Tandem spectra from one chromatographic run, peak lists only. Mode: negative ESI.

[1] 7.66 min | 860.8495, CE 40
MINOR [below 10%]: 62.4129; 73.2908; 78.9227; 80.5703; 127.8232; 135.5704; 142.5929 | INTERMEDIATE [10-30%]: 62.4159; 300.9765 | DOMINANT [above 30% of base peak]: 214.7239

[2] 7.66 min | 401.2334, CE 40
MINOR [below 10%]: 320.9951; 340.9888; 357.2458; 380.9987 | INTERMEDIATE [10-30%]: 99.0085; 112.9848; 213.7620; 300.9981 | DOMINANT [above 30% of base peak]: 213.7883; 401.2326

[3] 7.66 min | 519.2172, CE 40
DOMINANT [above 30% of base peak]: 110.9757; 112.9856; 150.9540; 178.9647; 213.7519; 213.7934; 221.7482; 315.2592; 337.2423; 383.2467

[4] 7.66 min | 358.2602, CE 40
INTERMEDIATE [10-30%]: 64.9922; 80.9558; 94.8687; 175.1165; 301.0178 | DOMINANT [above 30% of base peak]: 300.9766

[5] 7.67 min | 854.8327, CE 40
MINOR [below 10%]: 237.2847; 679.8896 | INTERMEDIATE [10-30%]: 66.0308; 122.0399; 300.9739; 301.0161 | DOMINANT [above 30% of base peak]: 214.0028; 214.0289

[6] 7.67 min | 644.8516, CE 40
INTERMEDIATE [10-30%]: 71.0511; 111.0707 | DOMINANT [above 30% of base peak]: 124.0122; 193.1743; 219.8456; 221.7422; 300.9849; 314.1207; 421.8156

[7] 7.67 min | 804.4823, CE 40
MINOR [below 10%]: 77.0356; 152.9963 | INTERMEDIATE [10-30%]: 78.9589; 216.9263; 279.2379; 300.9883; 744.5583 | DOMINANT [above 30% of base peak]: 216.9526; 255.2331; 281.2484

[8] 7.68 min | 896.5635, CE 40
INTERMEDIATE [10-30%]: 125.1226; 282.8089; 319.1685; 372.6521; 382.8056; 390.8545 | DOMINANT [above 30% of base peak]: 300.9681; 301.0120; 710.1385

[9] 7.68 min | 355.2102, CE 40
INTERMEDIATE [10-30%]: 215.2556; 221.7412; 226.9943; 300.9984; 334.9952 | DOMINANT [above 30% of base peak]: 59.0127; 218.9862; 287.2228; 314.9938; 355.2086

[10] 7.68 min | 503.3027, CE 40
INTERMEDIATE [10-30%]: 170.2214; 278.7590; 435.3440 | DOMINANT [above 30% of base peak]: 301.0029; 503.3018

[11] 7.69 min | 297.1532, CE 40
INTERMEDIATE [10-30%]: 132.9814; 160.9777; 183.0141; 197.0293; 228.9920; 235.2066; 256.9878; 276.9942; 279.1991 | DOMINANT [above 30% of base peak]: 297.1574

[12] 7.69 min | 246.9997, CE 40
INTERMEDIATE [10-30%]: 140.9963; 178.9654; 199.0005 | DOMINANT [above 30% of base peak]: 110.9745; 150.9529; 178.9476; 178.9919; 206.9875; 226.9928; 247.0003

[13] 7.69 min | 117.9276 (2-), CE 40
MINOR [below 10%]: 55.8149; 64.7530; 65.0822; 68.4091; 78.3161; 146.9182 | INTERMEDIATE [10-30%]: 52.7760; 62.4258 | DOMINANT [above 30% of base peak]: 214.2558; 214.2820

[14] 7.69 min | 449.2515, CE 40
INTERMEDIATE [10-30%]: 146.9616; 221.7502; 267.1239; 408.9989 | DOMINANT [above 30% of base peak]: 78.9585; 152.9952; 174.9572; 214.2422; 300.9876; 317.1771

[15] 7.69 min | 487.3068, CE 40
INTERMEDIATE [10-30%]: 59.9616; 300.9987; 466.9982 | DOMINANT [above 30% of base peak]: 443.3217; 487.3049

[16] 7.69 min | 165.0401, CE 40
MINOR [below 10%]: 74.9896; 91.0210; 93.0003; 136.9315 | INTERMEDIATE [10-30%]: 165.0402 | DOMINANT [above 30% of base peak]: 149.0087

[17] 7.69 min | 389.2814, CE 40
MINOR [below 10%]: 163.1803; 300.9619; 329.0074; 348.9988; 368.9979 | INTERMEDIATE [10-30%]: 247.2073; 290.2183; 300.9960 | DOMINANT [above 30% of base peak]: 214.1287; 389.2791

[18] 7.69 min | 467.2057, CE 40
MINOR [below 10%]: 59.0245 | INTERMEDIATE [10-30%]: 251.0576; 322.9927; 330.9852; 353.1647; 426.9893 | DOMINANT [above 30% of base peak]: 300.9871; 301.2206; 399.2172; 467.2044

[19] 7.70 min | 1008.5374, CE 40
MINOR [below 10%]: 159.1400; 526.4984 | INTERMEDIATE [10-30%]: 279.2394; 300.9758 | DOMINANT [above 30% of base peak]: 214.0736; 214.0998

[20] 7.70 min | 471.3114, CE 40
MINOR [below 10%]: 62.9103; 411.0069 | INTERMEDIATE [10-30%]: 109.0653; 215.0045; 230.0411; 301.0146; 427.3250 | DOMINANT [above 30% of base peak]: 214.9794; 300.9784; 471.3128

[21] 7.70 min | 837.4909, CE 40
INTERMEDIATE [10-30%]: 130.1566; 228.7346; 301.0081; 341.8325; 361.1631 | DOMINANT [above 30% of base peak]: 216.2378; 216.2640; 279.2378; 300.9761

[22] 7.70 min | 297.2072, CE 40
MINOR [below 10%]: 92.9275; 132.9809; 228.9922 | INTERMEDIATE [10-30%]: 160.9754; 183.0114; 256.9875; 276.9942; 279.1970 | DOMINANT [above 30% of base peak]: 235.2067; 297.2107

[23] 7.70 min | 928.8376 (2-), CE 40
INTERMEDIATE [10-30%]: 164.6737; 190.4466; 491.8736; 687.7925; 710.3821; 710.4979 | DOMINANT [above 30% of base peak]: 300.9630; 301.0062

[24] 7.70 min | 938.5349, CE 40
INTERMEDIATE [10-30%]: 192.8693; 325.1000; 334.0462; 476.1325; 477.8932; 523.7074; 757.5575; 796.7222 | DOMINANT [above 30% of base peak]: 300.9839; 710.0963

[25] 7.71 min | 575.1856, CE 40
INTERMEDIATE [10-30%]: 166.9248; 174.9554; 439.2182 | DOMINANT [above 30% of base peak]: 300.9939; 507.2077

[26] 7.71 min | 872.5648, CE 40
MINOR [below 10%]: 88.1108; 187.2426; 202.1395; 213.8047; 295.7150; 750.4367 | INTERMEDIATE [10-30%]: 300.9727 | DOMINANT [above 30% of base peak]: 213.8261

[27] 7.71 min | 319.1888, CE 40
MINOR [below 10%]: 182.9776; 202.9949; 238.9948; 251.2042; 278.9906; 298.9978 | INTERMEDIATE [10-30%]: 114.9886; 300.9825 | DOMINANT [above 30% of base peak]: 112.9845; 319.1895

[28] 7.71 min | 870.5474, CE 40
MINOR [below 10%]: 75.9203; 112.9849; 247.9557; 305.8751 | INTERMEDIATE [10-30%]: 300.9900; 625.7919 | DOMINANT [above 30% of base peak]: 214.7740

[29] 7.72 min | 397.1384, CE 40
MINOR [below 10%]: 90.9324; 146.9227; 192.9285; 300.9765; 301.0162; 351.1721; 356.9794; 381.1096 | INTERMEDIATE [10-30%]: 167.0870 | DOMINANT [above 30% of base peak]: 397.1390

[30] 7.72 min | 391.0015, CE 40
INTERMEDIATE [10-30%]: 214.7960; 254.9860; 302.9909 | DOMINANT [above 30% of base peak]: 214.8354; 221.7497; 255.2373; 266.9890; 300.9969; 350.9888; 391.0012

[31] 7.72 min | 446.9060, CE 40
MINOR [below 10%]: 118.9665; 174.9308; 300.9946; 310.9303 | DOMINANT [above 30% of base peak]: 146.9603; 174.9554; 242.9434

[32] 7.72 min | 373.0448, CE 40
INTERMEDIATE [10-30%]: 236.9512 | DOMINANT [above 30% of base peak]: 91.0211; 146.9601; 174.9557; 225.0099; 301.0030; 304.9130; 305.1774; 352.9939; 357.0146

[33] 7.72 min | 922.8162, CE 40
DOMINANT [above 30% of base peak]: 300.9791; 334.9602; 462.9433; 590.9286; 615.6516

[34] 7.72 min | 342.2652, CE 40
INTERMEDIATE [10-30%]: 172.2090; 218.8874 | DOMINANT [above 30% of base peak]: 88.0400; 300.9768

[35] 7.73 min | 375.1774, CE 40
MINOR [below 10%]: 301.0013; 314.9882; 359.0168 | INTERMEDIATE [10-30%]: 112.9860; 170.9458; 238.9315; 354.9989 | DOMINANT [above 30% of base peak]: 102.9557; 216.0218; 307.1891

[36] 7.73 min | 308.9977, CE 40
INTERMEDIATE [10-30%]: 96.9590; 110.9756; 240.9367; 268.9881; 288.9933; 291.2013; 300.9715; 301.0149; 308.9969 | DOMINANT [above 30% of base peak]: 104.9528

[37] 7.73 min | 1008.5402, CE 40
DOMINANT [above 30% of base peak]: 221.7562; 300.9615; 301.0171; 343.1217; 396.9055; 710.9545; 723.9995; 874.1234

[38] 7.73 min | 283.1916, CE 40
MINOR [below 10%]: 194.9889; 223.0032; 268.0425 | INTERMEDIATE [10-30%]: 214.9950; 215.1680; 216.9920; 242.9896; 262.9994 | DOMINANT [above 30% of base peak]: 239.2019; 283.1957

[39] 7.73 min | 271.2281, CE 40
MINOR [below 10%]: 202.9931; 204.9914; 225.2222; 250.9962; 253.2176; 269.2159 | DOMINANT [above 30% of base peak]: 271.2280

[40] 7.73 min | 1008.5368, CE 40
INTERMEDIATE [10-30%]: 130.8525; 156.8339; 157.1563; 599.1427 | DOMINANT [above 30% of base peak]: 279.2341; 301.0017

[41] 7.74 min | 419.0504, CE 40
INTERMEDIATE [10-30%]: 152.9972; 171.8727; 229.7771; 283.2694; 300.9346; 373.0403; 399.0027 | DOMINANT [above 30% of base peak]: 301.0015

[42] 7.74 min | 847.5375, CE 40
INTERMEDIATE [10-30%]: 78.9584; 211.8228; 256.8992; 269.2531; 279.2357; 386.2750; 500.7509 | DOMINANT [above 30% of base peak]: 213.8861; 213.9121; 300.9800

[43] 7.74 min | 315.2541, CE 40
INTERMEDIATE [10-30%]: 141.1293; 150.9551; 266.9905; 300.9938; 313.2440 | DOMINANT [above 30% of base peak]: 110.9746; 178.9501; 178.9635; 215.9885; 297.2436

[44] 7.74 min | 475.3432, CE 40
MINOR [below 10%]: 357.3202; 374.9956 | INTERMEDIATE [10-30%]: 112.9844; 214.7910; 271.2275; 300.9758; 339.2159; 413.3459 | DOMINANT [above 30% of base peak]: 214.7649; 475.3460

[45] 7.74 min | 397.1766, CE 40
INTERMEDIATE [10-30%]: 90.9331; 102.9563; 146.9237; 192.9303; 205.1599; 300.9995; 351.1707; 381.1079 | DOMINANT [above 30% of base peak]: 167.0871; 215.2127

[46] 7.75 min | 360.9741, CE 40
MINOR [below 10%]: 112.9850; 252.9916; 293.1795; 320.9953 | INTERMEDIATE [10-30%]: 89.0233; 113.0960; 157.0112; 300.9973 | DOMINANT [above 30% of base peak]: 293.2124; 315.1944

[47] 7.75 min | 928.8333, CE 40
INTERMEDIATE [10-30%]: 69.0361; 159.1065 | DOMINANT [above 30% of base peak]: 300.9914; 410.9816; 434.1439; 439.4781; 594.1570

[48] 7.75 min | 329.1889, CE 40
DOMINANT [above 30% of base peak]: 90.9334; 192.9305; 221.7404; 240.9924; 268.9873; 271.2304; 288.9926; 300.9894; 308.9998; 329.1844

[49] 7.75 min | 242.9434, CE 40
MINOR [below 10%]: 160.9762 | INTERMEDIATE [10-30%]: 118.9652 | DOMINANT [above 30% of base peak]: 146.9603; 174.9554

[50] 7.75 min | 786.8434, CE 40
MINOR [below 10%]: 61.9956 | INTERMEDIATE [10-30%]: 300.9901; 526.1751 | DOMINANT [above 30% of base peak]: 216.2705

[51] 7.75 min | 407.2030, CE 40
MINOR [below 10%]: 166.1476; 352.9904; 400.4068 | INTERMEDIATE [10-30%]: 366.9888; 386.9972; 389.2831 | DOMINANT [above 30% of base peak]: 112.9845; 271.2277; 300.9924; 339.2150

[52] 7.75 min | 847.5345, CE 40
MINOR [below 10%]: 118.0053; 123.0130; 129.0025; 152.9752; 287.0685 | INTERMEDIATE [10-30%]: 78.9584; 269.2525 | DOMINANT [above 30% of base peak]: 213.8999; 213.9264; 300.9963

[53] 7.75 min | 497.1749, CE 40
INTERMEDIATE [10-30%]: 157.0123; 215.9339; 301.0098; 315.1957; 352.6986 | DOMINANT [above 30% of base peak]: 89.0239; 112.9845; 215.9085; 293.2168; 361.2041

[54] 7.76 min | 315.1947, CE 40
INTERMEDIATE [10-30%]: 121.0661; 150.9553; 178.9499; 178.9645; 247.2103; 266.9897; 297.2448; 301.0154 | DOMINANT [above 30% of base peak]: 110.9746; 300.9731

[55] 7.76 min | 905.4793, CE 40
MINOR [below 10%]: 79.1003; 127.0517; 159.0768; 300.9671; 314.8881; 413.0941 | INTERMEDIATE [10-30%]: 301.0017; 635.1891 | DOMINANT [above 30% of base peak]: 214.8038

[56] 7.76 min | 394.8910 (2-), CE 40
INTERMEDIATE [10-30%]: 116.0713; 174.9564; 214.8228; 221.7478; 374.9995; 376.2556 | DOMINANT [above 30% of base peak]: 102.9478; 146.9377; 190.9279; 214.7846

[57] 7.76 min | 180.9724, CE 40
MINOR [below 10%]: 59.0127; 71.0127; 89.0234; 101.0232; 149.0088; 166.0266 | DOMINANT [above 30% of base peak]: 112.9846

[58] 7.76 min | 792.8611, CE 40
INTERMEDIATE [10-30%]: 278.7188; 336.9125 | DOMINANT [above 30% of base peak]: 300.9855; 710.3767

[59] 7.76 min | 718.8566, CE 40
MINOR [below 10%]: 106.1033; 216.0779; 482.7722 | INTERMEDIATE [10-30%]: 141.9280; 200.2467; 358.7098; 386.0024 | DOMINANT [above 30% of base peak]: 216.0985; 300.9852

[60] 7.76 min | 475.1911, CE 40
INTERMEDIATE [10-30%]: 211.9413; 317.2870; 357.3200; 395.3324 | DOMINANT [above 30% of base peak]: 112.9845; 271.2272; 300.9674; 301.0093; 339.2160; 413.3491

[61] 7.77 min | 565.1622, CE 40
MINOR [below 10%]: 292.9891 | INTERMEDIATE [10-30%]: 89.0244; 157.0127; 180.9740; 293.2149; 300.9926; 361.2061 | DOMINANT [above 30% of base peak]: 112.9846; 216.0493; 216.0758

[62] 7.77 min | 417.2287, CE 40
MINOR [below 10%]: 99.0087; 102.9565; 110.0724; 301.0186; 301.2216; 356.9838; 376.9899 | INTERMEDIATE [10-30%]: 300.9770 | DOMINANT [above 30% of base peak]: 373.2383; 417.2286

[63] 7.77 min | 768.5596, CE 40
INTERMEDIATE [10-30%]: 78.9585; 152.9972; 248.7269; 287.0012; 300.9647; 474.6958; 495.9599 | DOMINANT [above 30% of base peak]: 279.2334; 281.2486; 301.0061

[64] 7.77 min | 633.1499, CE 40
DOMINANT [above 30% of base peak]: 54.9359; 112.9853; 129.1521; 139.0894; 300.9831; 534.7907

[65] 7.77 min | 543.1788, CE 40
INTERMEDIATE [10-30%]: 125.0547; 315.6757; 475.3486; 501.7691; 524.2572 | DOMINANT [above 30% of base peak]: 112.9845; 271.2297; 300.9677; 301.0106; 339.2179

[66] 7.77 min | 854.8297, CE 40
DOMINANT [above 30% of base peak]: 105.8477; 109.9044; 198.7795; 300.9756; 301.0095; 427.9455

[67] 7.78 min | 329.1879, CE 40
INTERMEDIATE [10-30%]: 82.0696; 195.0145 | DOMINANT [above 30% of base peak]: 90.9333; 146.9238; 192.9303; 240.9919; 268.9857; 288.9937; 300.9918; 308.9980

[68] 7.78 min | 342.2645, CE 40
DOMINANT [above 30% of base peak]: 52.0604; 138.9819; 206.2341; 206.8993; 221.7465; 256.7445; 260.7298; 291.3235; 301.0055

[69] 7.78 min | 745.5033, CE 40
MINOR [below 10%]: 256.2408; 710.2874 | INTERMEDIATE [10-30%]: 78.9579; 152.9950; 281.2488; 282.2514; 301.0016; 745.5075 | DOMINANT [above 30% of base peak]: 255.2333; 279.2329

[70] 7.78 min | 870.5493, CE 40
MINOR [below 10%]: 71.1218 | INTERMEDIATE [10-30%]: 62.4205; 101.9308; 102.7007; 143.2298; 244.5126; 257.5997 | DOMINANT [above 30% of base peak]: 214.4906; 214.5168; 301.0018

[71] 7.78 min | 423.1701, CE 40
MINOR [below 10%]: 218.9845; 300.9726; 301.0115; 347.1593; 362.9908; 382.9941 | INTERMEDIATE [10-30%]: 349.1752; 423.1674 | DOMINANT [above 30% of base peak]: 214.8394; 377.1654

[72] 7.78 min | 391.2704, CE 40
INTERMEDIATE [10-30%]: 67.9063; 91.0997; 218.9566; 249.2762; 255.2358; 266.9896; 330.9894; 350.9897; 371.0013 | DOMINANT [above 30% of base peak]: 301.0011

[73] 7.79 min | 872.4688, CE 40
INTERMEDIATE [10-30%]: 94.1287; 121.9759; 168.9412; 670.3179; 782.1864 | DOMINANT [above 30% of base peak]: 112.9854; 300.9677; 301.0108; 710.4943

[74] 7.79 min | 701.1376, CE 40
INTERMEDIATE [10-30%]: 96.8652; 589.1852 | DOMINANT [above 30% of base peak]: 221.7601; 300.9865

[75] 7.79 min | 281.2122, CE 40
MINOR [below 10%]: 87.0088; 116.9954; 164.9964; 194.9897; 204.9911; 212.9998; 232.9851 | INTERMEDIATE [10-30%]: 260.9996 | DOMINANT [above 30% of base peak]: 240.9931; 281.2164

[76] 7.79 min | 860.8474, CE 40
INTERMEDIATE [10-30%]: 149.8255; 157.1956; 466.0424; 548.3310; 595.6725 | DOMINANT [above 30% of base peak]: 300.9744; 301.0166; 710.2822

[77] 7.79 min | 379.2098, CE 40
MINOR [below 10%]: 118.9654; 174.9311 | INTERMEDIATE [10-30%]: 242.9436 | DOMINANT [above 30% of base peak]: 146.9603; 174.9555

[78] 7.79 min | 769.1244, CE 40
MINOR [below 10%]: 152.9970; 278.2242; 280.2407; 282.2540; 550.3633; 711.0917 | INTERMEDIATE [10-30%]: 78.9580; 281.2480; 300.9857 | DOMINANT [above 30% of base peak]: 279.2331

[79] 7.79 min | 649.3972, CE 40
INTERMEDIATE [10-30%]: 57.1987; 69.3953; 75.8404; 89.7571; 100.4459; 547.7734 | DOMINANT [above 30% of base peak]: 62.5615; 300.9770

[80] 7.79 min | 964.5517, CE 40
INTERMEDIATE [10-30%]: 234.1776; 603.8245; 711.5572; 750.3705; 770.9348 | DOMINANT [above 30% of base peak]: 300.9946

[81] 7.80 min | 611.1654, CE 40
INTERMEDIATE [10-30%]: 50.6702; 51.8568; 54.3233; 60.1592; 87.7183; 96.8319; 388.3838 | DOMINANT [above 30% of base peak]: 62.5314; 300.9995

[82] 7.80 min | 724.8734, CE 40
INTERMEDIATE [10-30%]: 52.9091; 154.1905; 160.9369; 422.1523 | DOMINANT [above 30% of base peak]: 300.9668; 301.0077; 709.8912

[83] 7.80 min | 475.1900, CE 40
INTERMEDIATE [10-30%]: 83.0499; 395.3372; 413.3502; 463.7945 | DOMINANT [above 30% of base peak]: 112.9845; 271.2283; 300.9705; 301.0138; 339.2157; 357.3235

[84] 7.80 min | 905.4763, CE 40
INTERMEDIATE [10-30%]: 290.9139; 619.2888; 758.1799 | DOMINANT [above 30% of base peak]: 213.9376; 213.9641; 300.9875

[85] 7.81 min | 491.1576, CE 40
INTERMEDIATE [10-30%]: 146.9613; 218.9847; 329.8105; 349.1764 | DOMINANT [above 30% of base peak]: 174.9577; 215.1712; 215.1974; 300.9809; 377.1652; 423.1763

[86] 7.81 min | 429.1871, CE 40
INTERMEDIATE [10-30%]: 89.0233; 217.9917; 218.0175; 300.9932; 361.2049; 408.9985 | DOMINANT [above 30% of base peak]: 112.9846; 157.0113; 293.2130; 315.1944

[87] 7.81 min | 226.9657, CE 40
MINOR [below 10%]: 142.9935; 163.0002; 178.9944; 181.0735; 206.9895 | INTERMEDIATE [10-30%]: 102.9876; 114.9877; 216.8833 | DOMINANT [above 30% of base peak]: 130.9827; 158.9778

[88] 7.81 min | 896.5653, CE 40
INTERMEDIATE [10-30%]: 229.8555; 598.6220; 710.4024 | DOMINANT [above 30% of base peak]: 300.9962

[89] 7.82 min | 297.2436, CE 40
INTERMEDIATE [10-30%]: 92.9276; 256.9863; 279.1967 | DOMINANT [above 30% of base peak]: 132.9817; 160.9775; 183.0116; 216.2200; 228.9916; 276.9945; 279.2326

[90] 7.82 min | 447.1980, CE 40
MINOR [below 10%]: 112.9846; 118.9654; 174.9305; 300.9820; 310.9312; 315.1935; 379.1852 | DOMINANT [above 30% of base peak]: 146.9604; 174.9555; 242.9437

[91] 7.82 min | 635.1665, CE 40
INTERMEDIATE [10-30%]: 59.9257; 62.1797; 62.3775; 75.4409; 137.8758; 185.4249; 301.0040 | DOMINANT [above 30% of base peak]: 217.5719

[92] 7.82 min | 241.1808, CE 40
MINOR [below 10%]: 71.0494; 200.9988 | INTERMEDIATE [10-30%]: 192.9908; 197.1908; 220.9828; 221.0062 | DOMINANT [above 30% of base peak]: 104.9528; 110.9747; 154.9921; 241.1808

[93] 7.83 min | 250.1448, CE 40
MINOR [below 10%]: 112.9846; 113.9880; 213.8009; 234.1165 | DOMINANT [above 30% of base peak]: 250.1448

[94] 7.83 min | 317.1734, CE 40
MINOR [below 10%]: 231.1750; 248.9607; 299.1628; 300.9918; 317.1767 | INTERMEDIATE [10-30%]: 180.9724 | DOMINANT [above 30% of base peak]: 112.9845

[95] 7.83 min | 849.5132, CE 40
INTERMEDIATE [10-30%]: 96.9691; 215.9312; 271.2307; 279.2372; 306.2249; 321.1236; 578.5970 | DOMINANT [above 30% of base peak]: 78.9585; 215.9059; 300.9995

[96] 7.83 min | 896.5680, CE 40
INTERMEDIATE [10-30%]: 142.9570; 159.1692; 210.1504; 281.8291; 569.3261; 717.1992 | DOMINANT [above 30% of base peak]: 216.0446; 216.0712; 300.9848

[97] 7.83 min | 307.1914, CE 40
MINOR [below 10%]: 170.9457; 238.9346; 238.9956; 286.9964; 289.1852 | INTERMEDIATE [10-30%]: 112.9847; 266.9911; 300.9829; 307.1956 | DOMINANT [above 30% of base peak]: 102.9557

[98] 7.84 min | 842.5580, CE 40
INTERMEDIATE [10-30%]: 221.7638; 232.0232 | DOMINANT [above 30% of base peak]: 221.7413; 300.9762; 301.0304; 500.6512

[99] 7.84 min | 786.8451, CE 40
INTERMEDIATE [10-30%]: 354.7298; 519.9033; 586.8776; 589.5377; 705.7382 | DOMINANT [above 30% of base peak]: 300.9752; 301.0174

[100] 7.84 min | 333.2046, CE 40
MINOR [below 10%]: 112.9858; 113.0971; 219.1017; 299.2033; 300.9729; 312.9946; 315.2005; 331.1930 | DOMINANT [above 30% of base peak]: 96.9590; 265.1481

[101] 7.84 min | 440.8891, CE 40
MINOR [below 10%]: 153.9156 | INTERMEDIATE [10-30%]: 271.1952; 300.9678 | DOMINANT [above 30% of base peak]: 146.9601; 174.9557; 301.0103; 304.9129

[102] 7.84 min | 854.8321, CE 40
DOMINANT [above 30% of base peak]: 221.7547; 259.9383; 266.9730; 300.9695; 301.0262; 435.8660; 686.7534

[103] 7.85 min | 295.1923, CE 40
MINOR [below 10%]: 59.0130; 113.0961; 179.1433; 183.1390 | INTERMEDIATE [10-30%]: 171.1019; 183.1025; 277.1841 | DOMINANT [above 30% of base peak]: 195.1387; 277.2169; 295.1933

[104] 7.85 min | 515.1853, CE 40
MINOR [below 10%]: 112.9846; 118.9665; 300.9944; 315.1980; 447.1732 | INTERMEDIATE [10-30%]: 310.9313; 379.1783 | DOMINANT [above 30% of base peak]: 146.9602; 174.9554; 242.9434

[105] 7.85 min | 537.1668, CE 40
INTERMEDIATE [10-30%]: 96.9598; 248.9631; 299.2037; 300.9992; 315.1989 | DOMINANT [above 30% of base peak]: 112.9844; 265.1476; 333.1354; 401.1913; 469.1869

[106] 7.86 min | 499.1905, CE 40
MINOR [below 10%]: 158.9796; 180.9724; 195.1381; 300.9969 | INTERMEDIATE [10-30%]: 214.9773; 277.2173; 317.2086 | DOMINANT [above 30% of base peak]: 112.9844; 295.2278; 363.2150

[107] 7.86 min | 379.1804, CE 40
MINOR [below 10%]: 118.9652; 213.7847; 333.2053; 340.0840 | INTERMEDIATE [10-30%]: 242.9436; 293.2126; 315.1946 | DOMINANT [above 30% of base peak]: 146.9604; 174.9555; 379.1793

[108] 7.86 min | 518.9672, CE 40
INTERMEDIATE [10-30%]: 110.9753; 118.9926; 178.9498; 301.0096 | DOMINANT [above 30% of base peak]: 168.9889; 216.2350; 216.2615; 218.9861; 268.9831; 318.9806

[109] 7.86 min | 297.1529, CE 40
MINOR [below 10%]: 160.9781; 196.1418; 197.1452; 213.9229; 213.9489; 228.9927; 256.9879 | INTERMEDIATE [10-30%]: 279.2241 | DOMINANT [above 30% of base peak]: 183.0115; 297.1533

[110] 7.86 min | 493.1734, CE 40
MINOR [below 10%]: 112.9853; 288.9402; 297.1034; 371.3740; 447.1721 | INTERMEDIATE [10-30%]: 146.9605; 300.9828; 340.0892 | DOMINANT [above 30% of base peak]: 174.9554; 379.1805

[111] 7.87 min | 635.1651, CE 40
INTERMEDIATE [10-30%]: 104.9278; 210.1181; 295.2295; 347.8715 | DOMINANT [above 30% of base peak]: 112.9859; 180.9742; 300.9844; 363.2194

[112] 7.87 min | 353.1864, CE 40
MINOR [below 10%]: 96.9598; 120.9620; 195.1410; 216.2728; 216.9465; 277.2213; 292.9886 | INTERMEDIATE [10-30%]: 148.9560; 295.2276 | DOMINANT [above 30% of base peak]: 353.1874

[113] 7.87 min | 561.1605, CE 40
MINOR [below 10%]: 78.0028; 377.1338 | INTERMEDIATE [10-30%]: 146.9619; 300.9675; 301.0102; 340.0869 | DOMINANT [above 30% of base peak]: 174.9554; 379.1803; 447.1744

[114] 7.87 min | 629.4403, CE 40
INTERMEDIATE [10-30%]: 174.9577; 295.2305; 315.1990; 333.2121; 379.1866; 447.1673; 546.4437 | DOMINANT [above 30% of base peak]: 213.9527; 213.9787; 301.0034

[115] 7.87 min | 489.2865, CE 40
INTERMEDIATE [10-30%]: 89.0055; 284.9338; 301.0171; 421.2056 | DOMINANT [above 30% of base peak]: 102.9558; 148.9566; 160.0180; 175.0394; 300.9762; 353.1925

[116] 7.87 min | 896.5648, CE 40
DOMINANT [above 30% of base peak]: 300.9006; 300.9555; 301.0159; 301.0789

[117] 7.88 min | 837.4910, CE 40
INTERMEDIATE [10-30%]: 194.0443; 206.1483; 246.2006; 342.7171; 435.8300; 646.2914 | DOMINANT [above 30% of base peak]: 220.1345; 220.1591; 279.2374; 301.0053

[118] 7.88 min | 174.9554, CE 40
MINOR [below 10%]: 160.9759 | INTERMEDIATE [10-30%]: 174.9554 | DOMINANT [above 30% of base peak]: 118.9651; 146.9602

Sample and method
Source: Triticum aestivum
Instrument: Thermo Q Exactive HF-X Orbitrap
Study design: Two high-quality wheat cultivars with different processing quality were compared by untargeted metabolomics of mature grains. The design compares cultivar ZM7698 with ZM22 (the control), with six replicates each, in positive and negative ionisation modes.
Method: negative polarity, C18
Extract: 80% methanol
Material: grain
Strain: Zhoumai 22
Run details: chromatography: Reversed phase; Thermo Hypersil GOLD C18 (100 x 2.1mm, 1.9um)
Data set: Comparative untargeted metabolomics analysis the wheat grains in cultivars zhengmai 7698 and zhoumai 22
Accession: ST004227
